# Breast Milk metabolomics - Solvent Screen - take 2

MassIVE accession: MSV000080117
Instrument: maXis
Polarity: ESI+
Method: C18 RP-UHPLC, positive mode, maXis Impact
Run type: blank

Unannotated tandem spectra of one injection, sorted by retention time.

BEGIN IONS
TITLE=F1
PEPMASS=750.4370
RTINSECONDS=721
87.047 9
88.055 12
117.960 9
206.151 9
291.232 11
552.326 10
675.987 9
693.383 10
709.409 100
710.412 36
711.409 53
711.503 18
712.058 10
712.415 22
END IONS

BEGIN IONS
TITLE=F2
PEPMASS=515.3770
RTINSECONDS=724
103.068 10
141.002 8
158.995 11
213.114 8
225.021 8
230.098 9
256.277 12
287.155 8
296.963 10
338.881 8
341.206 8
469.340 8
513.259 8
515.378 100
END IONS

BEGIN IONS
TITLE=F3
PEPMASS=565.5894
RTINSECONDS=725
281.306 29
282.291 100
283.294 20
284.298 5
299.318 28
300.321 9
309.338 16
310.323 83
311.325 25
312.323 5
327.351 24
328.352 4
562.347 3
565.588 11
END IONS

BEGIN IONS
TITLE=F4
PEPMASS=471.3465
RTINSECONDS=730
77.072 9
123.014 8
137.027 9
193.188 8
199.197 12
243.846 8
255.109 7
263.199 7
265.176 8
313.206 9
401.239 9
419.489 7
426.004 8
471.350 100
END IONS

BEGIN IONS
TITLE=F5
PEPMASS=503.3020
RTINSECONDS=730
117.971 14
134.950 11
183.068 11
200.012 11
284.852 11
368.081 11
400.248 16
443.027 10
457.215 16
457.296 31
459.300 20
501.344 18
501.402 13
503.304 100
END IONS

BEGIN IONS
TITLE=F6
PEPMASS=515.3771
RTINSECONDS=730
101.065 7
133.097 8
184.896 5
190.976 6
256.276 6
274.276 6
282.194 5
319.812 6
330.983 6
469.057 6
469.337 6
470.344 6
475.317 5
515.376 100
END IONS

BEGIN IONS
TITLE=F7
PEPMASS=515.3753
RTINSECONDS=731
256.274 12
283.288 12
287.192 11
337.821 12
347.092 12
356.101 10
376.339 11
390.803 9
428.075 9
446.406 13
469.398 10
493.859 12
513.356 22
515.377 100
END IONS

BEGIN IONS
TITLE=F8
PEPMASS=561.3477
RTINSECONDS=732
159.128 5
277.111 5
281.305 21
282.291 100
299.319 22
309.339 21
310.322 82
327.351 21
457.303 5
515.342 7
515.409 5
559.410 25
559.542 39
561.350 37
END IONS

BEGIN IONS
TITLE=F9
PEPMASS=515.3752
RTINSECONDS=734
115.969 8
116.974 9
117.965 9
160.082 10
209.093 8
217.085 9
221.155 8
259.135 8
284.185 8
290.806 9
345.151 9
363.804 8
513.530 12
515.375 100
END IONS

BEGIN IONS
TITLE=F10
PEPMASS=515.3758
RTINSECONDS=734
114.140 9
115.972 12
140.072 9
165.094 8
209.211 9
233.087 11
283.280 9
326.159 8
363.804 12
390.320 9
469.339 8
473.283 9
513.387 12
515.375 100
END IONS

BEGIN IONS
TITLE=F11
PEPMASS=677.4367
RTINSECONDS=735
117.967 10
158.975 11
160.994 10
163.006 10
184.994 11
233.008 10
345.125 10
374.276 12
453.141 10
548.973 10
631.432 11
641.444 11
675.485 20
677.443 100
END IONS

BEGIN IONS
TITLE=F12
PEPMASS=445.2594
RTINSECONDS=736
135.031 10
161.100 11
181.166 11
183.068 10
241.054 11
267.100 11
283.154 13
341.205 14
399.254 43
400.251 13
402.228 10
443.309 13
443.354 18
445.259 100
END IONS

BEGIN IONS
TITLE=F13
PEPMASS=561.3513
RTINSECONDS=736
200.066 7
200.828 7
281.306 14
282.291 100
299.318 22
300.028 7
309.341 13
310.324 71
327.349 19
345.176 7
515.337 14
559.405 51
559.545 45
561.349 76
END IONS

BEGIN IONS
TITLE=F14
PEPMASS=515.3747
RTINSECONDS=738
86.068 9
206.168 10
255.099 9
281.170 9
283.197 11
283.276 11
290.961 11
318.002 9
337.058 9
430.382 9
450.853 9
468.817 11
512.524 11
515.377 100
END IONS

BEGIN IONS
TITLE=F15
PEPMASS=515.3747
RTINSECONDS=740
119.959 8
131.068 7
141.021 7
171.034 7
209.079 7
240.968 8
275.278 8
295.226 9
325.053 8
369.238 9
407.078 7
413.274 7
513.426 10
515.377 100
END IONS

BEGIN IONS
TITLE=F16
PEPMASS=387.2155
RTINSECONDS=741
113.095 9
115.971 10
148.978 9
151.936 9
171.018 9
219.143 8
301.169 8
324.332 11
339.256 9
341.205 29
347.133 8
372.731 9
385.273 14
387.217 100
END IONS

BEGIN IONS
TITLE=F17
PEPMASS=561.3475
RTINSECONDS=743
179.037 12
183.067 15
277.271 11
282.292 41
310.324 27
321.055 12
395.206 11
509.354 11
515.336 16
516.338 15
551.935 11
559.407 78
559.542 56
561.349 100
END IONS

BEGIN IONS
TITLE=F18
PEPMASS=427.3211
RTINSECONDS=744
179.037 8
183.995 12
185.061 8
194.931 9
195.078 10
283.121 11
285.843 8
324.265 9
351.290 12
381.268 9
385.198 9
412.096 8
425.304 9
427.321 100
END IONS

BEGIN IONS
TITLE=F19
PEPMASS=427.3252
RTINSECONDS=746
82.079 14
163.087 13
173.053 13
191.024 15
214.938 11
233.073 13
246.144 12
261.079 14
324.345 16
341.306 13
386.200 11
413.288 11
425.310 16
427.322 100
END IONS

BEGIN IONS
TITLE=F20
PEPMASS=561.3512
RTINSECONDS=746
241.120 11
282.293 15
286.117 11
299.318 14
310.325 18
457.300 10
458.324 10
515.337 19
516.347 11
523.013 11
559.407 56
559.545 49
559.610 11
561.352 100
END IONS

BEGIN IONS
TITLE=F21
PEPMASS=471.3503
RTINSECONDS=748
90.982 7
115.969 13
118.995 11
183.182 8
237.158 6
254.996 7
269.006 7
339.169 7
345.688 6
427.284 11
468.652 6
469.328 7
469.500 6
471.351 100
END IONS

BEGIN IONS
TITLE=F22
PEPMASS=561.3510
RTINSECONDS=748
258.123 13
282.291 26
299.316 18
310.323 43
333.090 14
350.986 11
413.087 12
457.306 11
482.957 13
515.346 32
554.256 11
559.409 100
559.546 80
561.354 89
END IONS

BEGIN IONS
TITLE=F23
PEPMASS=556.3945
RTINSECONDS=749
87.049 100
88.050 55
109.050 52
115.971 67
116.972 71
221.148 56
265.168 61
473.977 62
524.346 70
530.400 61
531.376 54
532.031 50
553.879 61
554.404 71
END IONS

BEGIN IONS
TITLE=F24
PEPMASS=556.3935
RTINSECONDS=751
89.065 100
125.841 46
177.124 43
207.017 35
221.164 38
222.980 49
242.285 37
294.196 34
357.236 33
423.069 40
517.064 35
553.372 52
553.878 80
553.973 36
END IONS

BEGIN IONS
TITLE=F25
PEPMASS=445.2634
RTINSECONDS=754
111.098 11
164.092 10
283.159 10
313.049 10
315.086 10
341.090 9
341.206 10
374.207 10
399.251 28
421.301 10
443.316 16
443.352 42
443.386 14
445.261 100
END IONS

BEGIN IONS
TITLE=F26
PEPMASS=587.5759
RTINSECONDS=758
131.988 6
149.085 6
154.011 6
254.989 7
263.242 6
283.265 6
309.139 6
325.230 6
376.993 6
378.094 7
493.198 6
541.380 6
542.287 6
587.577 100
END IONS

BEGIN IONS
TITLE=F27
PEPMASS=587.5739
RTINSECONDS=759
119.968 9
132.992 9
159.143 8
230.998 8
235.861 9
275.189 8
323.032 8
369.419 8
421.186 8
502.325 8
509.139 8
544.376 11
555.064 9
587.574 100
END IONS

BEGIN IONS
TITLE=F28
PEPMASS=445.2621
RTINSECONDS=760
95.091 9
115.970 11
133.013 9
221.220 9
309.226 12
341.206 10
342.213 15
342.280 8
347.059 9
379.366 9
399.250 35
400.258 29
443.401 12
445.261 100
END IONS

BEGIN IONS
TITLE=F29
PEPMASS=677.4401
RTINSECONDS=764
122.992 7
126.051 8
204.997 10
209.139 7
231.070 7
247.213 8
277.072 7
345.210 7
402.232 7
406.726 9
623.952 7
639.170 7
675.478 20
677.439 100
END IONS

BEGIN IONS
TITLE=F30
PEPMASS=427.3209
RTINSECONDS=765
107.090 12
112.964 12
115.973 11
119.962 11
147.849 10
158.970 12
190.982 11
252.964 13
261.017 11
262.890 10
311.137 10
341.209 13
371.994 11
427.321 100
END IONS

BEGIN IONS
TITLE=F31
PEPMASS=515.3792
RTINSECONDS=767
85.068 18
103.102 11
115.967 10
121.103 12
137.139 12
155.039 11
163.122 13
316.260 12
385.191 16
445.265 13
455.547 11
469.328 14
512.521 13
515.379 100
END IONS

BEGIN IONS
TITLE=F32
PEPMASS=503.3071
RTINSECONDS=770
146.026 9
161.975 10
232.087 9
303.001 10
325.148 10
341.207 9
394.812 10
399.265 12
437.008 9
437.224 9
457.297 44
457.371 10
501.374 13
503.305 100
END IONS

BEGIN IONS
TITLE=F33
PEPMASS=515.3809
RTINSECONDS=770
99.993 12
115.972 10
163.019 9
175.038 9
183.193 9
215.040 9
222.981 9
277.076 9
283.272 10
437.020 10
471.346 9
512.911 9
513.428 9
515.380 100
END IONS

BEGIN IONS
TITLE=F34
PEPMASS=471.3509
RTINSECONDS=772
117.967 12
128.929 9
133.098 10
146.947 9
213.798 9
276.931 9
294.112 9
334.986 9
335.103 11
369.241 9
425.216 10
429.412 8
431.028 11
471.351 100
END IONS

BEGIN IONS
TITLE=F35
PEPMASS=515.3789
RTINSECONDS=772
101.064 10
102.096 10
117.970 12
183.061 11
214.152 10
244.908 11
256.273 13
265.191 11
428.288 9
445.272 10
469.335 11
470.341 14
499.680 9
515.380 100
END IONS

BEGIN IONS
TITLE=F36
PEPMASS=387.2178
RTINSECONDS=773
121.067 12
158.973 10
184.899 9
199.036 9
227.066 10
237.164 10
251.116 10
251.191 9
270.073 10
321.170 9
341.210 35
368.419 9
385.273 35
387.220 100
END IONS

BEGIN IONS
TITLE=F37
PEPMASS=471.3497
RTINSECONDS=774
115.968 9
116.963 7
132.996 8
204.028 7
249.760 8
258.139 7
283.105 11
313.313 9
332.981 9
347.683 7
349.327 7
469.185 8
469.377 8
471.353 100
END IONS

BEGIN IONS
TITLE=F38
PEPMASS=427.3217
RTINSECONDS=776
52.973 8
130.996 11
147.120 9
158.969 8
221.152 8
223.001 9
324.342 9
338.352 10
383.294 8
385.199 8
387.255 9
407.360 9
412.298 9
427.321 100
END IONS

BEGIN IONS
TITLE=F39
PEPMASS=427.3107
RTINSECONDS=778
109.105 14
117.966 11
121.103 12
127.082 14
174.138 13
179.073 11
186.922 12
268.161 12
281.104 11
345.002 10
361.044 10
362.144 11
425.303 11
427.312 100
END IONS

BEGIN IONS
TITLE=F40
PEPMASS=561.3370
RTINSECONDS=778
158.966 8
175.036 9
288.033 8
324.158 9
371.185 9
385.172 7
515.331 26
516.331 9
526.903 8
547.001 8
559.390 81
559.525 50
559.688 8
561.340 100
END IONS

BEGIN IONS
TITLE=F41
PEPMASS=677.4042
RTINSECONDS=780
132.986 11
158.985 11
186.989 10
242.283 13
292.949 11
304.965 17
343.220 11
357.151 11
411.266 11
631.403 11
654.942 14
675.171 12
675.434 12
677.409 100
END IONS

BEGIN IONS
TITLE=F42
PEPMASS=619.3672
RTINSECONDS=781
95.086 14
109.090 12
157.026 10
274.939 10
291.823 11
291.959 11
334.996 10
336.327 11
539.996 16
571.332 10
573.356 26
575.283 10
617.408 12
619.367 100
END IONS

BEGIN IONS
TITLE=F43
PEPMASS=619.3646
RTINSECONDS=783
117.955 16
121.948 9
167.888 9
175.133 11
186.961 10
421.257 10
476.005 10
496.510 9
519.567 11
555.799 9
561.329 9
573.365 34
617.410 16
619.366 100
END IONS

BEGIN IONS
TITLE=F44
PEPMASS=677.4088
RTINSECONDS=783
115.965 8
245.967 9
299.117 8
314.306 10
400.924 9
440.959 9
486.826 11
551.346 9
633.320 8
652.445 8
657.022 9
673.677 9
675.442 15
677.408 100
END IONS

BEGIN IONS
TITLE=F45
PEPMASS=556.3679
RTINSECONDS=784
119.955 78
139.035 76
142.944 78
227.985 75
252.056 97
267.057 80
294.995 80
299.289 80
322.961 79
344.988 75
438.019 79
462.436 83
553.366 91
553.850 100
END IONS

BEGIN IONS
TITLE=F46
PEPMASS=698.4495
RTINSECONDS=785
87.041 13
148.989 14
157.122 13
160.912 13
229.149 13
232.007 15
261.173 17
262.186 13
304.966 13
429.021 14
592.971 14
629.021 13
675.449 18
698.446 100
END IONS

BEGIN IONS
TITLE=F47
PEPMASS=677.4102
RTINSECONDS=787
115.076 8
373.173 7
442.174 7
466.993 8
496.268 6
499.720 6
522.959 6
551.339 6
592.010 6
631.410 9
632.411 6
652.932 6
675.451 8
677.412 100
END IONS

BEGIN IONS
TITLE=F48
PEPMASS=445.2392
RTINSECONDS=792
116.968 8
118.970 14
284.169 8
333.048 13
341.055 9
341.192 10
342.190 25
353.670 9
374.078 10
387.194 9
399.239 47
400.239 15
443.283 10
445.237 100
END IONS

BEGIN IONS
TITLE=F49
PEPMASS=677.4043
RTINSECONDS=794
103.039 8
115.960 8
117.962 8
218.066 7
314.280 8
317.178 8
334.021 8
456.987 7
551.340 9
586.467 7
631.391 8
674.346 8
675.442 20
677.410 100
END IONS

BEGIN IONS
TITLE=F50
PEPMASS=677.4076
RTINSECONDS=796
158.968 10
175.135 9
189.107 7
234.061 7
326.165 10
343.085 8
355.025 8
373.152 10
439.384 10
472.985 8
483.348 8
607.400 8
675.440 22
677.405 100
END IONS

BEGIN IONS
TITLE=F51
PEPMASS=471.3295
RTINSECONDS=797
108.092 9
115.964 14
117.958 11
170.990 6
174.035 6
174.996 6
184.886 8
238.919 8
355.206 7
357.183 7
387.958 7
425.261 7
469.319 6
471.329 100
END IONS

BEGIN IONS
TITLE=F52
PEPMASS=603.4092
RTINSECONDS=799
107.970 9
163.073 10
177.120 9
178.150 10
237.092 9
265.121 9
269.013 9
296.302 9
301.119 10
359.204 11
437.184 11
559.349 9
601.541 13
603.409 100
END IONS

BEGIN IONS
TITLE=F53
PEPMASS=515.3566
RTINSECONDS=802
101.017 6
115.966 7
117.960 8
180.832 7
203.029 6
203.803 10
256.265 8
355.142 6
369.223 6
384.365 6
449.072 7
482.712 7
513.352 6
515.355 100
END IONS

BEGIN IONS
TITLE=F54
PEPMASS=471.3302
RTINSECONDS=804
117.958 7
184.978 7
203.103 7
238.908 6
260.054 7
265.005 9
266.970 8
303.002 7
331.036 6
340.048 7
407.885 10
427.422 6
451.550 9
471.333 100
END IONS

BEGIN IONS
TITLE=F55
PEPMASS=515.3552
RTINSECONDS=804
115.967 11
117.960 10
162.999 10
231.978 10
256.262 12
280.034 11
319.012 10
376.973 10
411.281 16
467.844 10
471.333 10
512.488 15
513.420 11
515.356 100
END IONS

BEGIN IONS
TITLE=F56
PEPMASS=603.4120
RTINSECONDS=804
117.057 13
117.958 12
122.067 10
207.092 10
221.040 12
238.945 9
275.254 10
303.005 11
355.236 10
437.215 11
494.423 13
537.198 12
539.440 10
603.407 100
END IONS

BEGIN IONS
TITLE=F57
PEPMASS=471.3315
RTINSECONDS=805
115.970 6
117.960 5
168.122 5
178.894 6
192.223 6
281.152 6
319.217 5
379.237 6
417.382 5
427.260 17
468.354 6
469.316 5
469.393 8
471.329 100
END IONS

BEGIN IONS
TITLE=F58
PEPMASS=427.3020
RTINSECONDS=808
117.959 9
118.018 11
133.061 10
161.062 10
215.181 11
217.095 10
220.994 12
273.997 10
324.332 11
344.699 13
345.933 10
383.261 12
425.194 11
427.299 100
END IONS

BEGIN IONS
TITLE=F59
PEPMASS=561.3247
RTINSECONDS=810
111.118 11
132.990 13
158.965 11
258.104 13
267.270 12
310.307 18
457.269 14
457.331 11
482.923 11
515.324 26
555.741 14
559.379 100
559.514 47
561.323 98
END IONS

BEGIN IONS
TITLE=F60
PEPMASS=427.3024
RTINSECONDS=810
91.000 11
104.038 12
134.985 9
149.139 13
158.184 10
173.133 9
190.973 10
263.017 9
301.089 10
324.328 11
361.157 10
381.259 14
405.962 11
427.300 100
END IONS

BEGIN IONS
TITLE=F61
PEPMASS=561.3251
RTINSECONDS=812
139.068 11
175.041 9
253.139 9
281.052 9
353.033 9
396.249 11
411.268 9
414.435 9
489.304 11
515.322 19
523.004 12
559.379 92
559.519 39
561.327 100
END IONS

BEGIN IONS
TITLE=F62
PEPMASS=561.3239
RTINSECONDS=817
130.157 10
151.095 10
215.130 9
251.183 10
299.176 11
456.734 10
457.240 11
515.316 28
516.336 14
537.363 10
538.308 12
559.383 100
559.514 50
561.326 71
END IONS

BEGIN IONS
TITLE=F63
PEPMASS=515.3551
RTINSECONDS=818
88.074 7
119.954 7
135.120 5
171.115 5
220.006 5
256.259 7
283.269 7
289.107 6
327.086 6
328.097 5
331.183 5
399.786 4
469.321 10
515.355 100
END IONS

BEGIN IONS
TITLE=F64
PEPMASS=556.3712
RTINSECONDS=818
87.043 88
95.087 77
117.098 58
185.051 58
192.893 54
254.042 53
327.195 57
404.023 61
413.132 55
553.346 86
553.386 100
553.857 62
554.365 59
554.651 80
END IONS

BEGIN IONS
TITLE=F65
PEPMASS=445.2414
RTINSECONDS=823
109.101 8
165.084 7
233.035 8
281.102 7
341.192 13
342.190 11
384.875 8
398.849 8
399.235 28
399.314 9
400.237 9
443.306 10
443.335 16
445.243 100
END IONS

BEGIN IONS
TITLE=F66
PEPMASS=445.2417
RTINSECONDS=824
115.964 10
119.035 12
133.978 11
157.104 13
157.972 13
211.035 10
279.000 10
341.191 30
342.207 14
353.248 10
399.233 55
400.238 22
443.258 17
445.238 100
END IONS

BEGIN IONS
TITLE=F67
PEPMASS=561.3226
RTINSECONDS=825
101.071 7
128.006 7
242.868 6
353.069 7
444.428 6
469.308 8
480.987 7
515.318 7
516.318 6
553.396 6
559.382 100
559.516 30
559.586 8
561.324 81
END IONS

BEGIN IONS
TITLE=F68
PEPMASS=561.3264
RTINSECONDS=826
88.050 10
90.978 11
229.116 9
309.322 10
360.970 9
398.179 10
403.025 11
425.057 11
457.334 10
505.723 10
515.320 32
559.382 96
559.522 50
561.327 100
END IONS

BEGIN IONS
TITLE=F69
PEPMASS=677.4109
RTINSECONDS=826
177.114 9
185.893 8
222.971 9
258.952 8
370.049 10
376.405 8
417.204 10
495.248 8
540.982 9
611.374 10
641.412 9
675.450 11
675.888 12
677.412 100
END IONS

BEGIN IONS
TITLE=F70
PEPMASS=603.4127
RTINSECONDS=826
115.965 15
135.122 12
177.136 11
209.997 18
240.083 11
270.077 12
388.935 14
435.216 11
438.124 16
519.047 12
533.991 12
601.402 12
601.457 11
603.412 100
END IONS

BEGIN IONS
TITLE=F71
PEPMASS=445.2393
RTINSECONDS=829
160.972 9
167.069 10
188.971 9
195.097 9
207.171 8
341.194 9
357.190 15
362.121 9
399.233 34
399.305 9
400.235 8
443.305 12
443.331 19
445.242 100
END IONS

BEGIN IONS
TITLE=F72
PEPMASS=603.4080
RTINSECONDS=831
107.970 12
113.069 12
115.964 14
133.987 11
164.921 12
207.117 10
224.064 12
276.154 10
287.032 11
339.160 10
363.132 11
440.769 10
533.745 11
603.408 100
END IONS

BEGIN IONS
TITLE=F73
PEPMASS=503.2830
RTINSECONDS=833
133.969 7
139.075 7
183.051 7
262.029 6
339.151 7
389.181 6
418.992 6
433.020 7
437.199 7
457.283 17
458.278 15
458.326 6
501.376 10
503.286 100
END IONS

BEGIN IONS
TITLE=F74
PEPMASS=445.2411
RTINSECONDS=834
117.956 8
135.074 7
183.066 8
195.033 7
258.143 7
304.015 8
324.932 9
342.190 12
342.989 8
399.232 25
401.290 7
436.248 8
443.298 10
445.241 100
END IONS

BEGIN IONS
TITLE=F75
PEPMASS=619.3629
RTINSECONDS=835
315.996 9
353.245 9
388.714 10
390.229 10
401.067 12
445.284 12
573.360 26
574.355 15
579.982 11
615.607 9
616.588 12
617.456 15
617.588 27
619.366 100
END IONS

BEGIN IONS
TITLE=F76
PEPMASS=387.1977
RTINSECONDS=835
253.889 11
258.979 10
262.923 11
283.149 12
284.166 10
295.196 10
324.323 11
341.189 68
342.197 13
363.161 10
385.204 10
385.255 34
385.293 17
387.198 100
END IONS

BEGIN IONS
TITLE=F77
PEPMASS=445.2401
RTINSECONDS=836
107.968 9
198.015 7
231.102 9
240.985 8
258.107 7
341.188 9
343.195 8
399.232 30
400.235 13
423.986 7
443.257 13
443.287 15
443.329 17
445.239 100
END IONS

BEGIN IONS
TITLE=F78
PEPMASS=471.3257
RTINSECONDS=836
115.964 8
170.984 8
172.117 8
228.754 10
305.204 10
319.272 8
336.244 8
346.210 8
361.130 8
400.357 10
451.276 8
469.187 8
469.305 8
471.327 100
END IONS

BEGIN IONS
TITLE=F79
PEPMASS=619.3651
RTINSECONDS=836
137.130 11
309.943 10
328.996 10
357.193 13
393.971 16
539.990 13
573.365 39
574.357 11
607.041 10
614.110 10
616.583 31
617.397 12
617.587 16
619.364 100
END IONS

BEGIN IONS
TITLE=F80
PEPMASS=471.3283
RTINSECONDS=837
89.062 12
147.054 10
172.123 10
181.121 8
217.006 10
225.000 8
239.150 8
266.934 11
316.789 9
332.999 9
343.665 8
379.327 10
384.981 8
471.331 100
END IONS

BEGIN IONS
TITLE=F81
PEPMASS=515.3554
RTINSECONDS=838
113.025 11
117.962 10
184.063 10
256.262 8
279.023 10
318.784 8
321.812 9
330.114 8
336.804 8
358.993 8
403.185 11
427.266 9
469.311 11
515.356 100
END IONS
